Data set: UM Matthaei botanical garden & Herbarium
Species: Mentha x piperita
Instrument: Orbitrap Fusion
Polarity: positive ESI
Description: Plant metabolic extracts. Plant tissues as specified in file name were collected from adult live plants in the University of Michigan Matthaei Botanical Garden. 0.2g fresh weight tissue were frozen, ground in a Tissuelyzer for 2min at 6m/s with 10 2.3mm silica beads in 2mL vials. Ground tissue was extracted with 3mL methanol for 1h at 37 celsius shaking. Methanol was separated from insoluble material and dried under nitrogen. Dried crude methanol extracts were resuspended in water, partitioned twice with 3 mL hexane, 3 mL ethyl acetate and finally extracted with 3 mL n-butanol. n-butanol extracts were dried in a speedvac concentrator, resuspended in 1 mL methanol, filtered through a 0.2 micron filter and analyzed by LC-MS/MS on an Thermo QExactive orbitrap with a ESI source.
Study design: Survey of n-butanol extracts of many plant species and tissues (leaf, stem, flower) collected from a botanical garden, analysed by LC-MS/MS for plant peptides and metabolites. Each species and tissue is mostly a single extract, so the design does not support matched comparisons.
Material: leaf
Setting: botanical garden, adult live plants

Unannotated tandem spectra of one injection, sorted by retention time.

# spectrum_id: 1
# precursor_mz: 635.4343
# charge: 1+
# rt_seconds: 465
m/z  intensidad (%)
59.050  4
131.107  5
163.073  22
177.089  100
179.104  31
193.120  31
207.099  42
209.115  11
223.130  70
225.147  2
239.126  11
251.126  3
253.141  47
255.157  6
269.173  4
293.173  2
297.168  3
325.198  6
339.214  3
355.209  2
369.224  4

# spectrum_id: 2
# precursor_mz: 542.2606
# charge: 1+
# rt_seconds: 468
m/z  intensidad (%)
121.065  36
146.982  8
149.060  100
161.060  24
172.052  15
185.045  10
193.121  5
213.040  19
215.070  6
219.065  8
219.102  8
233.082  7
247.096  39
248.105  56
273.061  8
275.093  7
285.076  8
303.087  6
304.094  11
313.071  11
317.103  7
331.081  5
341.068  7
345.097  7
359.076  6
363.108  85
373.094  6
483.250  6

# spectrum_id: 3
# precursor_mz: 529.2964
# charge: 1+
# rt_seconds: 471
m/z  intensidad (%)
67.055  4
81.071  3
109.101  3
149.133  3
177.089  6
284.267  3
467.260  10
469.274  5
499.286  8
529.296  100

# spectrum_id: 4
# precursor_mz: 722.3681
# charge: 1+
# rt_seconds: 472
m/z  intensidad (%)
133.065  6
135.081  20
161.096  11
170.117  2
173.096  44
191.107  100
193.119  2
209.119  4
223.129  2
232.134  3
247.133  6
293.153  2
305.153  2
323.164  35
520.299  2
722.374  28

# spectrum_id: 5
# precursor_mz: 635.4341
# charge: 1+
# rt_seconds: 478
m/z  intensidad (%)
59.050  5
131.107  6
163.073  24
177.057  2
177.088  100
179.104  29
193.120  35
207.099  46
209.115  11
223.130  89
239.125  16
251.126  4
253.141  47
255.156  7
267.156  2
269.136  2
269.172  4
285.168  4
293.173  4
297.167  3
325.199  4
339.213  3
355.208  2
369.225  5

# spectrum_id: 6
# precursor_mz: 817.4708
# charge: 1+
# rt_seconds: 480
m/z  intensidad (%)
71.050  4
135.080  5
173.096  11
177.088  70
191.107  68
205.122  9
207.099  100
223.130  9
235.133  17
253.141  38
283.151  47
301.162  4
329.193  25
397.201  15
559.267  19
561.284  8
575.302  4
591.294  18
603.294  4
605.311  4
635.319  10
637.334  6
637.596  6
645.337  8
667.344  4
677.362  5
689.364  6
721.389  5

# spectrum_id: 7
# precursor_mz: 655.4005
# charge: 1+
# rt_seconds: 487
m/z  intensidad (%)
477.277  2
509.306  58
595.379  34
655.400  100

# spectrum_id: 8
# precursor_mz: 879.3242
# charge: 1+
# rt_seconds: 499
m/z  intensidad (%)
460.226  46
461.236  4
492.252  51
505.224  13
515.243  5
519.239  18
520.247  100
531.239  31
533.257  2
559.234  14
560.242  11
591.261  91
592.268  31

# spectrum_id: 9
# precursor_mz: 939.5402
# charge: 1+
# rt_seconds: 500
m/z  intensidad (%)
556.196  89
569.205  5
574.208  2
587.215  3
597.206  3
629.225  100
659.363  2
661.251  6
683.354  3

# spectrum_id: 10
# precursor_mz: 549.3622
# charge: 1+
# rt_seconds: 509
m/z  intensidad (%)
56.030  3
59.050  4
131.107  9
143.085  3
163.073  39
177.088  96
179.104  10
193.120  7
207.099  100
209.115  14
223.130  51
239.125  23
248.207  3
251.125  5
253.141  81
255.156  5
269.136  15
283.151  8
315.177  19
334.045  5
334.081  7
369.225  5
437.158  3
527.115  4

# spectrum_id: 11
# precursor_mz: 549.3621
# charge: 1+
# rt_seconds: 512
m/z  intensidad (%)
59.050  4
82.921  2
131.107  6
163.073  30
177.088  100
179.104  10
193.120  12
207.099  92
209.115  6
223.130  42
239.125  20
251.125  5
253.141  78
255.156  3
269.136  13
283.151  10
299.186  4
315.178  12
319.984  3
334.032  4
334.072  11
334.156  3
369.226  4
538.397  3

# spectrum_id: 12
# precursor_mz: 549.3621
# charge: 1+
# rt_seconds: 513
m/z  intensidad (%)
131.107  9
163.073  34
167.189  3
177.089  94
179.104  10
193.120  9
207.099  100
209.115  7
223.130  51
239.125  23
253.141  79
269.136  11
283.152  14
315.178  17
334.062  12
334.125  5
369.226  9

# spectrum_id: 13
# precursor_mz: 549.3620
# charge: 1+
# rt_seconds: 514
m/z  intensidad (%)
76.986  3
131.106  6
154.802  4
163.073  33
177.088  100
179.104  13
193.120  10
207.099  99
209.115  10
223.130  53
239.125  22
253.141  78
269.136  14
283.151  11
297.167  5
315.178  12
334.057  12
334.097  6

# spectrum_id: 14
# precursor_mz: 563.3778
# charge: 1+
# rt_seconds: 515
m/z  intensidad (%)
59.050  3
131.107  4
177.089  98
193.120  11
207.099  100
223.130  53
251.125  2
253.141  72
283.151  26
299.182  5
329.193  22
369.226  6

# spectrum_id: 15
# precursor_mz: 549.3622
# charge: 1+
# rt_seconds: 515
m/z  intensidad (%)
82.921  5
131.107  5
134.884  3
163.073  37
163.835  4
177.088  83
179.104  7
193.120  7
200.931  4
207.099  100
209.115  10
223.130  39
239.125  20
251.126  4
253.141  68
269.135  13
283.153  11
285.167  5
315.179  6
325.199  5
334.076  14
334.136  5
369.223  8

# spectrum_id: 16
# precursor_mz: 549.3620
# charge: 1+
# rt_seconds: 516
m/z  intensidad (%)
59.050  4
66.965  4
131.107  5
139.913  5
157.153  5
163.073  37
177.088  100
179.103  5
193.120  12
200.071  5
207.099  100
209.115  7
223.130  49
239.124  29
253.141  83
269.136  15
283.152  13
315.178  15
334.045  12
334.087  19
350.197  5
450.876  6

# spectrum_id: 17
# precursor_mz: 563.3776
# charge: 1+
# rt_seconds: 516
m/z  intensidad (%)
131.107  3
177.089  98
193.120  13
207.099  100
223.130  51
253.141  74
269.171  2
283.152  24
299.183  4
329.194  21
369.225  5

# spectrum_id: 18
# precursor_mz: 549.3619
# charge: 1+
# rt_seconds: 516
m/z  intensidad (%)
82.925  5
131.107  6
163.073  36
177.089  85
179.104  13
193.121  7
207.099  100
209.114  7
223.130  42
239.125  22
243.129  5
253.141  74
269.136  19
283.152  9
284.918  5
315.178  12
334.071  19
369.223  7
376.100  5

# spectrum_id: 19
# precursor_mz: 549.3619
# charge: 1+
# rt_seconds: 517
m/z  intensidad (%)
81.084  6
82.934  6
131.107  8
153.021  5
163.073  32
177.089  100
179.104  10
193.121  7
207.099  95
209.114  9
223.131  37
239.125  27
253.141  79
269.136  17
283.153  8
315.178  10
334.055  17
334.094  8
334.119  8
401.165  6
518.164  6

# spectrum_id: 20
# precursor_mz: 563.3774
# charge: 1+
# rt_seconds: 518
m/z  intensidad (%)
59.050  3
131.107  3
177.089  98
193.120  11
207.099  100
223.130  54
251.126  3
253.141  69
253.167  4
271.155  2
283.152  27
299.183  6
329.193  22
369.225  4

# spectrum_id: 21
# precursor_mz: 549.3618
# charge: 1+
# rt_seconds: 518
m/z  intensidad (%)
68.959  5
82.915  6
163.073  34
177.089  94
179.104  11
193.119  8
207.099  100
209.115  8
211.127  6
217.014  5
223.131  34
239.125  25
253.141  75
269.136  16
283.151  13
315.179  17
334.051  17
334.094  19
369.228  8
469.730  7

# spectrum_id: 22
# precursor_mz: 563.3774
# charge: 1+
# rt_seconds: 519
m/z  intensidad (%)
59.050  3
131.107  4
177.089  100
193.119  11
207.099  100
223.130  47
251.125  4
253.141  69
253.168  3
269.170  2
283.152  25
299.183  7
329.193  21
369.225  4

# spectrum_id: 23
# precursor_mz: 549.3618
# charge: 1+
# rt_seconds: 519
m/z  intensidad (%)
98.944  6
163.073  22
177.089  100
179.104  9
207.099  95
209.116  7
223.130  47
239.126  26
246.168  6
247.218  7
253.141  82
269.136  15
283.151  8
307.773  8
315.178  12
334.033  11
334.075  23
350.661  6
357.785  6

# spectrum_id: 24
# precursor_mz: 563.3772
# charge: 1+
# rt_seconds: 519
m/z  intensidad (%)
59.050  3
82.926  2
131.107  5
175.208  2
177.089  99
193.120  11
207.099  100
223.130  60
223.151  4
247.924  2
251.126  4
253.141  77
279.725  2
283.151  26
299.183  6
300.216  2
329.194  19
334.058  6
334.100  5
334.126  2
369.225  7

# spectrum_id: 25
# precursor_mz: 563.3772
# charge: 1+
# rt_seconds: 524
m/z  intensidad (%)
54.906  4
56.925  4
117.046  5
131.107  6
177.089  100
207.099  94
223.130  43
253.141  65
283.150  24
291.739  5
329.194  16
334.092  14
334.136  11
352.434  5
369.224  9
